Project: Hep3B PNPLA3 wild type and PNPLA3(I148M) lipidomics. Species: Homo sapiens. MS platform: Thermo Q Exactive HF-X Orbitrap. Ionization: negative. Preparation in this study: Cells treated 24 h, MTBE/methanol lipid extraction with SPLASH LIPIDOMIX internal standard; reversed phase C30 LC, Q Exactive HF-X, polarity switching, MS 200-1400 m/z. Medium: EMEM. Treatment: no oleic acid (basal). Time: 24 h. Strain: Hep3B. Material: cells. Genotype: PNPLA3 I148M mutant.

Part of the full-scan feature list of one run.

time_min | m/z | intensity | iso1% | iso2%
12.03 | 896.4945 | 8.3e4 | - | -
12.03 | 1534.0801 | 6.3e4 | - | -
12.05 | 867.5954 | 2.4e5 | - | -
12.05 | 796.5117 | 2.3e5 | 63 | -
12.05 | 315.2541 | 5.0e4 | - | -
12.07 | 698.5140 | 9.8e4 | - | -
12.07 | 864.4987 | 6.2e4 | - | -
12.07 | 858.4820 | 5.8e4 | - | -
12.08 | 848.5441 | 1.0e5 | - | -
12.08 | 344.9791 | 8.9e4 | - | -
12.08 | 509.4940 | 7.2e4 | - | -
12.08 | 774.6391 | 6.3e4 | - | -
12.08 | 1498.0807 | 5.8e4 | - | -
12.08 | 227.0921 | 5.3e4 | - | -
12.08 | 482.4662 | 4.8e4 | - | -
12.10 | 757.6469 | 3.2e5 | 54 | 16
12.10 | 668.5477 | 3.0e5 | 57 | -
12.10 | 696.4878 | 1.4e5 | - | -
12.10 | 846.5283 | 1.1e5 | 63 | -
12.10 | 650.5613 | 1.1e5 | - | -
12.10 | 621.5216 | 1.0e5 | - | -
12.10 | 582.7634 | 1.0e5 | - | -
12.10 | 1275.7926 | 9.7e4 | 77 | -
12.10 | 868.5987 | 8.1e4 | - | -
12.10 | 586.6292 | 8.1e4 | - | -
12.10 | 741.5660 | 6.6e4 | - | -
12.10 | 650.7982 | 6.2e4 | - | -
12.10 | 578.4343 | 6.2e4 | - | -
12.10 | 203.0597 | 5.7e4 | - | -
12.10 | 233.9302 | 4.4e4 | - | -
12.11 | 888.4988 | 1.2e5 | - | -
12.11 | 866.5102 | 5.5e4 | - | -
12.11 | 204.9396 | 4.7e4 | - | -
12.13 | 697.4905 | 1.1e5 | - | -
12.13 | 608.5065 | 7.8e4 | - | -
12.13 | 816.5202 | 6.5e4 | - | -
12.13 | 908.5626 | 6.4e4 | - | -
12.13 | 956.4861 | 6.1e4 | - | -
12.13 | 650.1888 | 5.6e4 | - | -
12.13 | 752.1405 | 5.5e4 | - | -
12.13 | 326.1871 | 4.3e4 | - | -
12.14 | 1122.7156 | 1.7e5 | 65 | -
12.14 | 425.4001 | 1.5e5 | - | -
12.14 | 626.5365 | 8.4e4 | - | -
12.14 | 297.1621 | 6.0e4 | - | -
12.14 | 807.5536 | 5.8e4 | - | -
12.14 | 859.5909 | 5.3e4 | - | -
12.14 | 536.4820 | 5.1e4 | - | -
12.14 | 1499.0830 | 5.0e4 | - | -
12.14 | 645.6888 | 4.7e4 | - | -
12.16 | 467.4468 | 1.6e5 | - | -
12.16 | 788.5907 | 1.3e5 | 65 | 75
12.16 | 737.6785 | 9.4e4 | - | -
12.16 | 795.5875 | 7.1e4 | - | -
12.16 | 312.1719 | 5.2e4 | - | -
12.16 | 860.5500 | 4.9e4 | - | -
12.16 | 782.4968 | 4.6e4 | - | -
12.16 | 215.0921 | 3.8e4 | - | -
12.17 | 735.5191 | 2.7e5 | 34 | -
12.17 | 570.5101 | 1.8e5 | 44 | -
12.17 | 876.5702 | 1.3e5 | - | -
12.17 | 763.6032 | 1.2e5 | - | -
12.17 | 934.6473 | 1.2e5 | 84 | -
12.17 | 805.6656 | 9.8e4 | - | -
12.17 | 839.5608 | 9.7e4 | - | -
12.17 | 214.4661 | 8.9e4 | - | -
12.17 | 407.1688 | 5.7e4 | - | -
12.17 | 271.2279 | 5.5e4 | - | -
12.17 | 236.9297 | 5.3e4 | - | -
12.19 | 880.5331 | 1.2e5 | - | -
12.19 | 211.0972 | 5.2e4 | - | -
12.19 | 841.6255 | 4.4e4 | - | -
12.20 | 795.6354 | 1.1e5 | - | -
12.21 | 902.5151 | 1.4e5 | 53 | -
12.21 | 356.1438 | 4.2e4 | - | -
12.23 | 896.4996 | 8.4e4 | 61 | -
12.23 | 930.6237 | 6.9e4 | - | -
12.23 | 970.5009 | 6.3e4 | 55 | -
12.23 | 664.5141 | 3.7e4 | - | -
12.23 | 684.5574 | 3.6e4 | - | -
12.24 | 875.5665 | 2.3e5 | - | -
12.24 | 299.9190 | 1.4e5 | - | -
12.24 | 763.5396 | 7.5e4 | - | -
12.24 | 881.5328 | 7.1e4 | - | -
12.24 | 964.4866 | 4.9e4 | - | -
12.26 | 242.9433 | 2.4e5 | - | -
12.26 | 902.6027 | 1.2e5 | 58 | -
12.26 | 769.5716 | 1.2e5 | - | -
12.26 | 329.0326 | 1.1e5 | - | -
12.26 | 300.0964 | 8.8e4 | - | -
12.26 | 207.0883 | 5.6e4 | - | -
12.26 | 685.5686 | 5.3e4 | - | -
12.26 | 384.9353 | 5.0e4 | - | -
12.26 | 1410.8465 | 4.6e4 | - | -
12.26 | 239.1287 | 4.2e4 | - | -
12.27 | 825.6342 | 2.9e5 | 48 | 12
12.27 | 661.4818 | 5.4e4 | 45 | -
12.27 | 931.6264 | 4.9e4 | - | -
12.27 | 264.9344 | 4.8e4 | - | -
12.29 | 226.9781 | 2.4e5 | - | -
12.29 | 249.9779 | 1.3e5 | - | -
12.29 | 232.9864 | 5.1e4 | - | -
12.31 | 271.0160 | 9.0e4 | - | -
12.31 | 1249.7774 | 5.9e4 | - | -
12.31 | 304.9139 | 4.5e4 | - | -
12.31 | 765.5551 | 4.1e4 | - | -
12.31 | 378.9185 | 4.0e4 | - | -
12.32 | 960.6622 | 7.3e4 | 65 | -
12.32 | 690.5077 | 4.6e4 | - | -
12.32 | 228.9055 | 4.4e4 | - | -
12.33 | 1064.6562 | 5.1e4 | 49 | -
12.33 | 788.5412 | 4.9e4 | - | -
12.33 | 316.9478 | 4.2e4 | - | -
12.35 | 964.5512 | 9.1e4 | 42 | -
12.35 | 269.2123 | 4.2e4 | - | -
12.35 | 295.2277 | 3.9e4 | - | -
12.35 | 864.4991 | 3.7e4 | - | -
12.35 | 232.9311 | 3.6e4 | - | -
12.35 | 645.1504 | 3.6e4 | - | -
12.35 | 496.4820 | 3.5e4 | - | -
12.37 | 812.5823 | 2.7e5 | - | -
12.37 | 923.5832 | 1.1e5 | 28 | -
12.37 | 958.5339 | 5.4e4 | - | -
12.37 | 806.6695 | 4.2e4 | - | -
12.37 | 275.0765 | 3.9e4 | - | -
12.38 | 244.9852 | 1.4e5 | - | -
12.38 | 724.5304 | 9.2e4 | 39 | -
12.38 | 698.5130 | 8.9e4 | 58 | -
12.38 | 226.9656 | 6.9e4 | - | -
12.40 | 838.5972 | 3.2e5 | 59 | -
12.40 | 1207.7686 | 1.3e5 | 63 | -
12.40 | 511.4736 | 4.8e4 | - | -
12.41 | 562.5199 | 1.7e5 | 30 | -
12.41 | 981.5697 | 1.1e5 | - | -
12.41 | 713.5125 | 1.0e5 | - | -
12.41 | 910.5788 | 5.5e4 | - | -
12.42 | 762.5669 | 1.7e5 | 59 | -
12.42 | 625.5167 | 7.2e4 | - | -
12.42 | 555.4980 | 4.3e4 | - | -
12.44 | 914.5354 | 2.3e5 | 59 | -
12.44 | 946.5808 | 2.2e5 | 56 | -
12.44 | 808.5110 | 2.1e5 | - | -
12.44 | 948.5923 | 1.2e5 | - | -
12.46 | 1509.1575 | 2.7e5 | 92 | -
12.46 | 1580.1072 | 1.8e5 | 75 | -
12.46 | 1562.1357 | 1.6e5 | 59 | -
12.47 | 908.5201 | 3.5e5 | 58 | -
12.47 | 892.5408 | 1.6e5 | - | -
12.47 | 1612.1520 | 1.3e5 | 121 | -
12.48 | 795.5530 | 3.6e5 | - | -
12.48 | 1535.1695 | 2.3e5 | 94 | -
12.48 | 1639.1710 | 1.3e5 | - | -
12.50 | 784.9302 | 3.3e5 | - | -
12.50 | 772.2694 | 3.1e5 | - | -
12.50 | 1640.1825 | 2.4e5 | 83 | -
12.50 | 1621.1264 | 2.0e5 | - | -
12.50 | 1647.1423 | 1.9e5 | 97 | -
12.53 | 1525.1051 | 3.3e5 | - | -
12.53 | 1527.1169 | 3.0e5 | - | -
12.54 | 859.5304 | 2.1e5 | - | -
12.57 | 1524.1019 | 3.1e5 | - | -
12.57 | 1526.1111 | 3.1e5 | - | -
12.57 | 1634.1456 | 2.8e5 | - | -
12.57 | 201.3946 | 2.7e5 | - | -
12.58 | 918.5553 | 3.1e5 | - | -
12.58 | 201.4000 | 2.5e5 | - | -
12.60 | 1576.1342 | 2.7e5 | 93 | -
12.60 | 837.5512 | 2.0e5 | - | -
12.60 | 302.8336 | 1.9e5 | - | -
12.61 | 805.1521 | 3.7e5 | - | -
12.61 | 805.9801 | 3.6e5 | - | -
12.61 | 940.6047 | 1.8e5 | - | -
12.63 | 940.5506 | 3.2e5 | - | -
12.63 | 302.8304 | 2.1e5 | - | -
12.63 | 206.9722 | 9.6e4 | - | -
12.66 | 796.5490 | 2.6e5 | - | -
12.66 | 888.5374 | 2.3e5 | - | -
12.67 | 963.6275 | 2.8e5 | - | -
12.67 | 816.5754 | 2.5e5 | - | -
12.67 | 649.5146 | 2.5e5 | 50 | -
12.67 | 941.5518 | 1.4e5 | - | -
12.69 | 1658.1571 | 1.8e5 | - | -
12.69 | 837.6143 | 1.3e5 | - | -
12.70 | 1616.1805 | 2.0e5 | 142 | -
12.73 | 1479.1094 | 2.4e5 | - | -
12.74 | 1544.0889 | 2.3e5 | 75 | -
12.74 | 1450.0823 | 2.2e5 | 56 | -
12.74 | 207.6482 | 1.3e5 | - | -
12.74 | 207.6529 | 1.0e5 | - | -
12.76 | 722.1506 | 1.6e5 | - | -
12.77 | 281.2490 | 1.7e5 | - | -
12.77 | 710.9680 | 1.6e5 | - | -
12.79 | 846.4808 | 3.1e5 | - | -
12.79 | 716.1625 | 1.9e5 | - | -
12.79 | 830.1418 | 1.4e5 | - | -
12.82 | 872.4974 | 2.2e5 | - | -
12.82 | 966.5668 | 1.0e5 | - | -
12.82 | 1572.1079 | 8.7e4 | - | -
12.83 | 1530.1347 | 2.1e5 | - | -
12.83 | 742.1594 | 1.9e5 | 47 | -
